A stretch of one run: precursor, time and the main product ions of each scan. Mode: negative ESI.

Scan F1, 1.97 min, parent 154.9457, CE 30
strong (>30%): 154.946
weak (<5%): 96.101

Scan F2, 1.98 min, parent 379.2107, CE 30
strong (>30%): 279.232 98.970
medium (5-30%): 281.239
weak (<5%): 280.236 201.216 78.964 90.124

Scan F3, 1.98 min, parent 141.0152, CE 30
strong (>30%): 135.072 138.559 71.924 70.063 83.800

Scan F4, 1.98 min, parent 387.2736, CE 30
strong (>30%): 141.015 222.930 208.236 352.161 311.282 152.171

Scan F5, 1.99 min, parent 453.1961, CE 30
strong (>30%): 172.956 154.946
medium (5-30%): 279.231 201.547
weak (<5%): 126.323

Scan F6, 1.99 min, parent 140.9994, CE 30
strong (>30%): 139.018 103.986 104.311 93.799

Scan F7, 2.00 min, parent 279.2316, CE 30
strong (>30%): 279.232

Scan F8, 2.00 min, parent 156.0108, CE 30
strong (>30%): 156.011 92.049
weak (<5%): 78.972 79.979

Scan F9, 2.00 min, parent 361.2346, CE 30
strong (>30%): 279.232
medium (5-30%): 361.236
weak (<5%): 201.226 279.260 196.935 74.003 170.945

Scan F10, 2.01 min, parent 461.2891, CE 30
strong (>30%): 301.381 237.390 247.309 90.729

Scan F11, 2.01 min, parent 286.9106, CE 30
strong (>30%): 232.923
medium (5-30%): 214.913
weak (<5%): 204.969 201.207

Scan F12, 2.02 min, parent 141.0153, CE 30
strong (>30%): 141.019 118.156 129.098 119.936

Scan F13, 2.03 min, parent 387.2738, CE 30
strong (>30%): 222.934 141.015 245.861 247.739 254.852

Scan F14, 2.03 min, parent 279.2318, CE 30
strong (>30%): 279.232
weak (<5%): 279.304

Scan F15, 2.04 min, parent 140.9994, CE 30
strong (>30%): 137.896 98.102 88.909

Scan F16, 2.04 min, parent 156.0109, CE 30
strong (>30%): 156.011 92.049
weak (<5%): 78.972 79.980

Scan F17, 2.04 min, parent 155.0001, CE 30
strong (>30%): 72.991

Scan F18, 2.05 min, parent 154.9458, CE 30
strong (>30%): 154.946
weak (<5%): 72.991

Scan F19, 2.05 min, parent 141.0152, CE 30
strong (>30%): 110.405 74.567 80.384

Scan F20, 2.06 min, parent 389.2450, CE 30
strong (>30%): 197.862
medium (5-30%): 97.989 284.433 141.613 289.989 78.494

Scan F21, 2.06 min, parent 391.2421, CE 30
strong (>30%): 331.267
medium (5-30%): 158.989 262.326 249.754 79.020

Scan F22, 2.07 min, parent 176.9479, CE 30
strong (>30%): 156.941
medium (5-30%): 176.948 94.979 158.936
weak (<5%): 156.920 76.969

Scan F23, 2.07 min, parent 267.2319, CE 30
strong (>30%): 267.232
weak (<5%): 267.162 267.285

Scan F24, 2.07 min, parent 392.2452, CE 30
strong (>30%): 148.535 80.979 76.257

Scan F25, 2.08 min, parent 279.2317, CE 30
strong (>30%): 279.232
weak (<5%): 261.223

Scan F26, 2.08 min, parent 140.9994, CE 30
strong (>30%): 134.155 106.129 91.938

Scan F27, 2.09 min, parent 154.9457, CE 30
strong (>30%): 154.946
weak (<5%): 72.991 97.981 135.999

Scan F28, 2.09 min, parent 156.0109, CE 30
strong (>30%): 156.011 92.049
weak (<5%): 78.972 79.979 145.886 153.810

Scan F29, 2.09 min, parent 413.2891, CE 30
strong (>30%): 201.550 79.549 149.531 89.158 337.800 154.821

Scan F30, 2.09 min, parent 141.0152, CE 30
strong (>30%): 141.019 125.907 98.146 97.291 124.573 92.301 123.761

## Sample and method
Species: Homo sapiens
Instrument: Thermo Q Exactive Plus Orbitrap
Material: jejunum lumen supernatant
Time: time point 15
Method: CSH, negative mode
Sample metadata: factor: Time point 15
Project: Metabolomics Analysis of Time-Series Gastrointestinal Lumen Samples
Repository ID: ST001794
